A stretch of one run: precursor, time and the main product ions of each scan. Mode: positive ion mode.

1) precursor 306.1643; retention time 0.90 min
87.0996[0.46]|89.0566[0.76]|123.1114[0.43]|129.0619[0.36]|131.0796[0.48]|135.0142[0.43]|140.0001[0.40]|147.0778[0.42]|159.0904[0.40]|166.0756[0.33]|171.0931[0.38]|175.0721[1.00]|189.1246[0.40]|193.0620[0.42]|201.1275[0.41]|204.0020[0.54]|204.9571[0.29]|206.0114[0.41]|208.0651[0.59]|219.0452[0.33]|219.9994[0.33]|222.1097[0.36]|227.0639[0.39]|227.1747[0.40]|238.9426[0.47]|242.8827[0.40]|243.1244[0.33]|246.1653[0.35]|251.0895[0.34]|259.0837[0.39]|261.0200[0.39]|282.0327[0.31]|284.8842[0.47]|286.1572[0.33]|288.1616[0.29]|304.1394[0.45]

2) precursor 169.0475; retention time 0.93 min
81.1155[0.42]|88.9461[0.33]|101.0253[0.21]|109.0551[0.38]|111.0403[0.38]|126.0514[0.49]|126.1005[0.34]|128.9898[0.50]|135.0305[0.32]|138.0432[0.50]|139.9768[0.26]|140.1085[0.26]|146.0432[0.41]|150.0193[0.09]|150.9679[0.04]|151.0369[0.52]|152.9651[0.33]|153.0856[0.43]|154.0217[0.33]|156.0240[0.12]|167.1921[0.12]|169.0468[1.00]

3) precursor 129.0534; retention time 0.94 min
83.0479[0.59]|101.0586[0.98]|105.0406[1.00]|110.0038[0.52]|111.0416[0.53]|113.9966[0.54]|114.0391[0.70]|116.0218[0.55]|118.0087[0.45]|127.0555[0.68]|129.0520[0.67]

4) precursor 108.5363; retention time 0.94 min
82.0132[0.33]|86.0067[0.74]|87.0041[1.00]|106.0330[0.75]|107.0220[0.80]

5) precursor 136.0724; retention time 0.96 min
75.9373[0.20]|77.0587[0.22]|99.0431[0.22]|108.9679[0.27]|109.0675[0.23]|113.0350[0.30]|113.9689[0.27]|126.0379[0.36]|127.0666[0.27]|129.0259[0.31]|136.0745[1.00]

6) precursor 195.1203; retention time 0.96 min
89.0581[0.66]|90.0612[0.31]|107.0507[0.34]|108.9575[0.27]|111.0424[0.26]|133.0845[0.64]|135.0474[0.35]|136.0729[0.77]|137.0686[0.34]|138.0618[0.23]|147.9882[0.23]|151.0924[0.38]|153.0659[0.26]|153.0855[0.35]|157.0237[0.23]|166.0630[0.38]|172.9864[0.47]|174.0992[0.26]|175.9664[0.16]|177.0574[0.31]|178.1354[0.46]|179.0599[0.34]|181.0632[0.24]|184.0634[0.35]|186.9387[0.36]|195.1187[1.00]

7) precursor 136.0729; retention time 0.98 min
111.0403[0.13]|116.9937[0.17]|117.0905[0.14]|118.0950[0.17]|136.0754[1.00]

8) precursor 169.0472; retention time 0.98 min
110.0246[0.35]|123.0453[0.50]|123.0785[0.45]|128.9852[0.45]|136.1554[0.43]|137.9917[0.14]|140.0308[0.38]|149.0202[0.58]|149.9656[0.39]|150.0255[1.00]|151.1071[0.38]

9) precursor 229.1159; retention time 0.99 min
95.0872[0.40]|97.0629[0.34]|99.0411[0.29]|116.8970[0.24]|117.0712[0.32]|118.0917[0.41]|118.1383[0.29]|119.8405[0.18]|121.0622[0.39]|125.0912[0.43]|128.9965[0.37]|144.0011[0.27]|149.0663[0.56]|169.0504[0.04]|169.1029[0.39]|172.1140[0.34]|174.8790[0.20]|181.1193[0.32]|182.1105[0.36]|183.1114[1.00]|184.1146[0.45]|184.9868[0.29]|187.1317[0.40]|191.0350[0.35]|195.0953[0.35]|196.1296[0.49]|206.0316[0.27]|209.0816[0.48]|211.1087[0.37]|211.1563[0.28]|212.2091[0.30]|223.1124[0.35]|229.1132[0.77]

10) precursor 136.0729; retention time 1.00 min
89.0642[0.13]|107.0199[0.09]|117.0910[0.06]|122.0310[0.04]|126.0443[0.18]|131.9735[0.05]|136.0738[1.00]

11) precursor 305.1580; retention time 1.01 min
86.0953[0.54]|98.0249[0.46]|102.0610[0.53]|126.0893[0.50]|132.0981[0.66]|136.0651[0.75]|138.0572[0.51]|141.1599[0.47]|146.0776[0.78]|147.0780[0.43]|158.1367[0.41]|160.0876[0.51]|168.0053[0.57]|175.0705[1.00]|191.0132[0.40]|191.0572[0.51]|197.1304[0.41]|203.0296[0.48]|205.0968[0.52]|211.1016[0.40]|222.8839[0.42]|229.0997[0.48]|233.0309[0.40]|235.1325[0.47]|235.9990[0.41]|240.1521[0.54]|245.0703[0.63]|263.0283[0.39]|268.3031[0.47]|270.1623[0.59]|272.8778[0.41]|279.0697[0.54]|285.2571[0.60]|286.2888[0.52]|287.1168[0.55]|288.1504[0.62]

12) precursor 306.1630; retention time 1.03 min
87.1021[0.46]|96.9044[0.30]|102.0530[0.92]|106.0515[0.37]|131.0889[0.37]|132.0979[0.27]|145.0886[0.57]|147.0785[0.50]|150.0972[0.30]|155.1165[0.40]|157.0861[0.32]|160.9716[0.30]|163.0820[0.36]|163.1175[0.40]|173.0857[0.30]|175.0689[1.00]|175.1106[0.37]|180.0856[0.42]|183.0939[0.27]|186.1433[0.39]|187.0965[0.34]|189.0375[0.46]|203.0211[0.34]|219.0543[0.37]|230.1178[0.31]|237.0630[0.38]|244.0618[0.34]|244.1518[0.42]|257.0786[0.42]|259.0587[0.29]|260.0289[0.36]|261.0525[0.32]|265.1896[0.37]|288.1589[0.40]|290.1158[0.28]|302.9623[0.33]

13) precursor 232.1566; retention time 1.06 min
86.0962[0.74]|109.0593[0.56]|114.0922[0.54]|118.0887[0.76]|126.0894[0.62]|127.0847[0.51]|132.0272[0.89]|132.0984[0.73]|133.0376[0.73]|134.0852[0.20]|141.1411[0.86]|143.9936[0.82]|144.0179[1.00]|144.9522[0.55]|154.9829[0.44]|155.0671[0.49]|171.1116[0.73]|172.0308[0.55]|187.1427[0.81]|199.0554[0.46]|207.0288[0.40]|215.1351[0.55]|216.1338[0.58]|217.1081[0.62]|221.0242[0.46]

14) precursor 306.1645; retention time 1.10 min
106.0474[0.36]|116.0883[0.36]|129.0486[0.36]|132.1046[0.80]|136.0675[0.45]|146.0793[0.52]|147.0787[0.36]|148.0658[0.39]|157.0637[0.44]|157.0837[0.33]|173.1275[0.49]|175.0723[1.00]|187.0096[0.42]|189.0731[0.39]|195.0706[0.33]|203.0212[0.36]|203.1713[0.55]|204.8067[0.53]|204.9888[0.37]|205.1027[0.41]|219.1344[0.50]|228.0959[0.52]|233.0827[0.47]|240.9693[0.38]|245.0380[0.33]|246.1221[0.34]|247.0430[0.48]|261.1779[0.41]|270.0024[0.34]|271.1469[0.37]|281.9197[0.47]|282.0232[0.48]|286.9116[0.41]|288.1014[0.50]|288.1563[0.42]|306.1640[0.35]

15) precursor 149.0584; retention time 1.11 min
100.9915[0.52]|105.0345[0.70]|114.0858[0.49]|115.0731[0.51]|117.0455[0.76]|126.0626[0.90]|130.0759[0.66]|132.0067[0.69]|133.0629[0.61]|134.0369[0.87]|139.0635[0.69]|149.0598[1.00]

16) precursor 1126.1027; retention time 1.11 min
87.1035[0.15]|108.9079[0.16]|147.0660[0.09]|154.0637[0.15]|159.0982[0.10]|175.0370[0.16]|185.0844[0.13]|188.0716[0.47]|189.0758[0.09]|205.0571[0.10]|205.0956[1.00]|206.0955[0.35]|208.1000[0.08]|209.0704[0.10]|243.0536[0.10]|251.0994[0.14]|349.9478[0.13]|389.1459[0.12]|451.0601[0.10]|619.9342[0.10]|635.4780[0.14]|657.9786[0.09]|721.7547[0.09]|790.9831[0.08]|852.9283[0.09]|854.1073[0.12]|921.9960[0.29]|923.0328[0.09]|923.1784[0.09]|932.1028[0.09]|943.2117[0.09]|962.6766[0.14]|966.2388[0.11]|993.1736[0.12]|1009.5919[0.14]|1051.9613[0.09]

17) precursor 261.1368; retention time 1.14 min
86.1006[0.26]|87.0977[0.14]|102.0648[0.12]|106.0922[0.12]|114.0940[0.13]|132.1008[0.22]|132.1240[0.09]|133.1015[0.21]|140.1156[0.10]|149.0952[0.11]|167.0042[0.11]|167.0710[0.15]|175.0944[0.11]|185.0055[0.11]|191.0018[0.11]|195.0784[0.12]|198.1025[0.11]|199.1139[0.10]|201.1274[0.11]|202.0673[0.10]|203.0518[0.11]|209.0699[0.11]|217.0753[0.16]|220.0465[0.13]|225.1358[0.13]|225.1746[0.12]|225.1954[0.10]|233.0882[0.12]|235.0346[0.11]|242.1427[0.11]|242.9879[0.10]|243.1340[0.23]|244.1110[0.23]|245.0592[0.12]|245.1339[0.11]|261.1341[1.00]

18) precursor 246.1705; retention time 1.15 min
85.0268[0.45]|107.0444[0.54]|114.0916[1.00]|116.1008[0.22]|129.0573[0.45]|130.9726[0.49]|133.0992[0.39]|138.0523[0.34]|140.0377[0.53]|149.0540[0.39]|152.1521[0.13]|167.1147[0.41]|181.0843[0.20]|182.1452[0.49]|183.0612[0.57]|185.0083[0.35]|187.0988[0.45]|189.1164[0.38]|191.0568[0.53]|199.0578[0.48]|200.1362[0.62]|201.1217[0.23]|202.0955[0.36]|203.0055[0.64]|209.0871[0.32]|211.1243[0.46]|211.1676[0.42]|217.0695[0.30]|221.9408[0.39]|222.9933[0.47]|225.0672[0.62]|229.1143[0.40]|235.0071[0.35]|236.8973[0.54]

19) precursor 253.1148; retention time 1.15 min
89.0453[0.29]|95.0851[0.24]|121.0336[0.29]|125.0978[0.21]|131.0045[0.15]|137.0265[0.05]|139.0487[0.18]|141.1077[0.16]|143.9985[0.17]|151.0678[0.14]|162.0905[0.21]|166.0832[0.21]|207.1043[0.17]|209.9993[0.22]|219.1438[0.30]|225.0046[0.27]|235.0864[0.10]|235.1108[0.19]|253.1164[1.00]

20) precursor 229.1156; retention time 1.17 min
93.0703[0.35]|95.0793[0.28]|98.9817[0.40]|101.1111[0.50]|115.0878[0.33]|116.0688[0.43]|118.0868[0.42]|132.0761[0.50]|139.0491[0.40]|150.0580[0.35]|159.0051[0.37]|159.9591[0.30]|165.0474[0.64]|167.1096[0.52]|168.1004[0.35]|169.0399[0.40]|181.9441[0.40]|183.1077[0.64]|185.1327[0.50]|186.9575[0.40]|193.0956[0.44]|195.0646[0.51]|195.0979[0.49]|204.9571[0.26]|205.0026[0.40]|206.0428[0.52]|207.0199[0.52]|210.0138[0.26]|211.0955[0.33]|211.1301[0.28]|212.1105[0.55]|221.0858[0.26]|229.1186[1.00]

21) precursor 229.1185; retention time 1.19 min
81.0671[0.17]|86.0933[0.18]|100.1102[0.22]|118.0873[0.27]|135.9420[0.20]|142.9556[0.15]|165.0193[0.16]|165.1138[0.20]|166.9991[0.16]|167.0351[0.08]|167.0942[0.13]|169.0510[0.34]|169.0787[0.20]|173.1272[0.17]|183.1118[0.30]|185.0299[0.26]|192.0253[0.12]|193.0873[0.18]|193.1204[0.24]|195.0757[0.10]|204.9627[0.16]|207.1485[0.23]|209.0584[0.26]|211.0002[0.17]|211.0637[0.22]|211.0926[0.21]|212.1944[0.13]|223.0201[0.12]|229.1196[1.00]

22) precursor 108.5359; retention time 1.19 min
87.0034[1.00]|90.9481[0.81]|99.9511[0.76]|107.0239[0.93]

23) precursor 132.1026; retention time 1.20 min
85.0836[0.35]|86.0959[1.00]|111.9680[0.40]|112.0122[0.29]|114.0622[0.58]|114.1026[0.31]|115.0900[0.30]|117.0538[0.25]|132.1046[0.42]

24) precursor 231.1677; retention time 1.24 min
86.0933[0.43]|87.9327[0.13]|102.0207[0.40]|125.0644[0.54]|133.0625[0.50]|136.0881[0.66]|149.9533[0.10]|155.0742[0.39]|173.0723[0.39]|174.0570[0.15]|178.0848[0.19]|179.1129[0.76]|180.1013[0.26]|184.1165[1.00]|185.1300[0.44]|186.9466[0.44]|187.0880[0.39]|189.0125[0.52]|191.9509[0.57]|192.0816[0.39]|205.0254[0.58]|213.1075[0.39]|214.1186[0.58]|221.0296[0.40]|231.1699[0.56]

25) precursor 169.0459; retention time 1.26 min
111.0421[0.12]|115.0664[0.08]|116.9655[0.09]|123.0762[0.25]|126.0510[0.21]|127.0843[0.15]|140.0446[0.22]|147.0511[0.20]|149.0198[0.21]|151.0703[0.21]|169.0454[1.00]

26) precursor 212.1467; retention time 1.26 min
84.9635[0.57]|100.0743[0.40]|105.0308[0.26]|117.8832[0.26]|125.9886[0.38]|133.1082[0.35]|134.0871[0.34]|144.0127[0.39]|147.0872[0.77]|149.0587[0.23]|150.0554[0.43]|164.8506[0.57]|167.0683[0.53]|177.0844[0.70]|186.0912[0.49]|193.1234[0.30]|195.0699[0.34]|195.1206[1.00]|195.9955[0.39]|196.1125[0.34]|204.0727[0.34]

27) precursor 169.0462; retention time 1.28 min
93.8852[0.25]|95.0657[0.17]|95.0832[0.27]|96.9512[0.27]|97.0256[0.22]|99.9292[0.08]|105.0791[0.05]|109.1484[0.19]|109.9953[0.20]|110.9689[0.18]|111.0402[0.31]|113.9603[0.15]|123.1113[0.24]|124.1059[0.16]|127.9936[0.31]|140.0753[0.17]|141.0912[0.16]|144.9567[0.03]|151.0703[0.19]|151.1093[0.07]|151.9364[0.19]|153.0509[0.28]|155.0395[0.23]|159.0402[0.28]|165.0116[0.25]|166.7936[0.19]|167.0659[0.29]|169.0471[1.00]

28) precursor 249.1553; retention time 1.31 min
88.0391[0.40]|114.0926[1.00]|117.0905[0.30]|123.0828[0.30]|125.0757[0.32]|126.0692[0.48]|130.0939[0.37]|136.0755[0.74]|144.1156[0.35]|151.0314[0.28]|169.0220[0.42]|169.1254[0.29]|181.0177[0.30]|188.0793[0.30]|203.0210[0.20]|203.0465[0.34]|209.0587[0.38]|216.0839[0.44]|221.0329[0.36]|222.0388[0.16]

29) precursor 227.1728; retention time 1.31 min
99.9652[0.20]|107.0836[0.30]|110.0267[0.23]|113.9671[0.25]|114.0912[1.00]|115.0880[0.25]|135.0767[0.20]|138.0969[0.14]|147.1165[0.07]|153.9550[0.39]|157.1259[0.27]|168.1032[0.20]|169.0476[0.40]|169.0815[0.27]|170.0496[0.18]|183.1126[0.27]|185.0112[0.17]|185.8450[0.16]|193.1234[0.18]|205.0171[0.20]|207.0573[0.23]|209.1161[0.21]|211.0899[0.18]|215.0012[0.27]

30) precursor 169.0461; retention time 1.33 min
98.9526[0.15]|102.0729[0.10]|107.0856[0.12]|111.0758[0.13]|114.0856[0.15]|125.0600[0.15]|126.9478[0.14]|151.0752[0.18]|151.1143[0.14]|151.8801[0.25]|153.0091[0.10]|153.1198[0.12]|154.0658[0.18]|159.0252[0.16]|169.0461[1.00]

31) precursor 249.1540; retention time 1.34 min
83.0551[0.26]|95.0518[0.22]|107.0815[0.38]|109.0861[0.33]|114.0877[0.33]|130.0574[0.34]|136.0756[1.00]|137.0777[0.34]|137.9659[0.13]|152.0257[0.30]|167.0000[0.40]|170.0727[0.29]|175.1077[0.25]|175.9794[0.25]|177.0702[0.20]|182.0943[0.29]|189.0481[0.24]|203.0242[0.23]|210.0627[0.10]|212.0873[0.23]|220.7608[0.14]|221.0400[0.42]|221.0887[0.26]|224.9867[0.12]|225.0225[0.20]|229.1204[0.18]|232.9365[0.05]|233.0579[0.20]|244.0489[0.25]|249.1526[0.39]

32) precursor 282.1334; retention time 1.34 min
85.1038[0.31]|101.0572[0.23]|114.0856[0.31]|126.1003[0.18]|129.1274[0.17]|133.0853[0.24]|136.0694[1.00]|146.0694[0.21]|149.1365[0.30]|154.0856[0.23]|165.1342[0.22]|169.0482[0.65]|170.0520[0.23]|171.0177[0.21]|171.0359[0.22]|181.0683[0.35]|181.9548[0.08]|188.0054[0.11]|190.9854[0.22]|195.1146[0.06]|197.0576[0.26]|211.9397[0.20]|223.0973[0.17]|232.1544[0.27]|235.1074[0.21]|237.1146[0.14]|239.1461[0.29]|243.2236[0.28]|246.0685[0.26]|263.1052[0.21]|265.0791[0.16]

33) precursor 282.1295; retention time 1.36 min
89.0565[0.32]|99.1162[0.28]|103.0795[0.23]|111.1198[0.34]|134.0434[0.33]|134.0872[0.33]|136.0625[0.36]|151.1509[0.33]|161.1277[0.31]|163.1095[0.15]|169.0459[1.00]|179.1368[0.25]|180.0079[0.21]|185.0894[0.31]|189.1191[0.21]|204.0501[0.33]|222.0889[0.30]|222.1214[0.21]|223.1269[0.25]|231.9817[0.26]|239.1514[0.54]|245.2272[0.22]|255.2232[0.20]|265.1361[0.40]|265.2538[0.30]|274.7687[0.32]|276.0322[0.28]|280.2027[0.21]

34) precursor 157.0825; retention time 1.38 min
97.0256[0.25]|98.0248[0.09]|110.0703[0.13]|128.9761[0.09]|130.1142[0.18]|139.0445[0.21]|141.0535[0.15]|141.0889[0.22]|147.1694[0.08]|157.0824[1.00]

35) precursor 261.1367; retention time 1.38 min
86.0970[0.72]|102.0568[0.25]|103.0634[0.29]|113.9604[0.25]|114.0896[0.33]|115.9553[0.24]|126.9926[0.32]|130.0535[0.39]|132.1006[1.00]|133.1085[0.29]|155.0371[0.22]|155.0668[0.31]|155.0842[0.31]|157.0410[0.21]|168.0644[0.27]|175.0025[0.26]|188.0700[0.24]|198.1130[0.29]|202.0476[0.32]|206.9941[0.33]|207.0971[0.30]|209.0614[0.31]|209.1102[0.27]|215.1497[0.36]|216.0282[0.25]|217.0726[0.21]|219.9435[0.26]|221.0344[0.25]|223.0558[0.22]|228.0145[0.32]|235.0835[0.27]|243.0841[0.34]|243.1089[0.26]|244.1198[0.23]|244.1515[0.39]|245.0438[0.23]

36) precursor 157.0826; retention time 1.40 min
95.9751[0.09]|110.0663[0.24]|115.0431[0.14]|115.1220[0.04]|116.9808[0.08]|124.0506[0.13]|126.0201[0.16]|134.0551[0.17]|151.0386[0.13]|155.0991[0.13]|157.0835[1.00]

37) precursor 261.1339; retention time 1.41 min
86.0970[0.47]|95.0852[0.41]|116.0303[0.39]|121.0665[0.54]|123.0806[0.47]|124.0838[0.44]|125.0934[0.51]|132.1020[1.00]|147.0248[0.44]|148.1212[0.41]|159.0679[0.72]|170.1147[0.63]|181.0497[0.60]|181.9147[0.58]|186.0916[0.65]|187.0337[0.41]|188.9389[0.54]|189.0427[0.45]|189.1220[0.51]|191.0680[0.51]|192.9963[0.47]|199.1113[0.42]|200.1280[0.41]|203.0265[0.48]|208.0538[0.65]|215.1322[0.45]|216.1569[0.47]|219.0453[0.41]|221.0362[0.55]|243.0229[0.61]|243.0470[0.47]|244.0429[0.53]|244.1205[0.78]|245.0787[0.74]|246.1124[0.51]|251.0896[0.51]

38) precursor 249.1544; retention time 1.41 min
109.0675[0.39]|114.0911[0.28]|121.0797[0.32]|127.1181[0.07]|136.0727[0.96]|137.0755[0.40]|145.0717[0.05]|145.9710[0.24]|154.0857[0.32]|175.1104[0.41]|176.0508[0.37]|183.1017[0.35]|187.1126[0.52]|189.0591[0.40]|203.0265[0.22]|203.0945[0.45]|206.9828[0.28]|208.9695[0.32]|211.0523[0.38]|213.1425[0.22]|221.0298[1.00]|227.0460[0.30]|230.1447[0.26]|231.1017[0.31]|231.1561[0.47]|233.1248[0.34]|235.2146[0.15]

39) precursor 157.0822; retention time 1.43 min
88.9797[0.19]|95.0890[0.14]|97.0452[0.15]|97.0667[0.14]|110.0716[0.15]|115.0090[0.14]|124.0528[0.19]|125.0011[0.17]|126.0089[0.12]|132.0807[0.09]|134.0274[0.18]|137.9846[0.05]|139.0820[0.12]|141.0063[0.17]|157.0843[1.00]

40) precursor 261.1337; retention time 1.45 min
84.0471[0.08]|87.1088[0.09]|97.0999[0.10]|107.1040[0.12]|130.0755[0.08]|132.1013[0.24]|136.0717[0.09]|140.1035[0.10]|148.8162[0.08]|152.1128[0.10]|167.9766[0.09]|169.0708[0.10]|189.0534[0.05]|198.1094[0.12]|199.1110[0.08]|201.1160[0.08]|203.0631[0.08]|211.0202[0.13]|212.0785[0.07]|219.0509[0.09]|225.1417[0.06]|227.0607[0.10]|233.0517[0.06]|233.0746[0.11]|243.0231[0.12]|244.1140[0.11]|244.1357[0.07]|244.9253[0.10]|245.0622[0.08]|245.1400[0.11]|259.1252[0.06]|261.1335[1.00]

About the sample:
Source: Homo sapiens
MS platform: maXis
Preparation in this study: Moist swabs (50% ethanol) extracted in ethanol-water 1:1; reverse phase C18 LC, positive electrospray on a maXis Impact HD QTOF; amitriptyline as internal standard.
Study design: Forensic study of skin chemistry from swabs of volunteers' hands (fingers and palm) and of their personal objects such as phones, keys and wallets. Samples come from many healthy volunteers, analysed by LC-MS/MS.
Material: skin swab, ring finger
Extract: ethanol-water (1:1)
Clinical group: healthy
Method: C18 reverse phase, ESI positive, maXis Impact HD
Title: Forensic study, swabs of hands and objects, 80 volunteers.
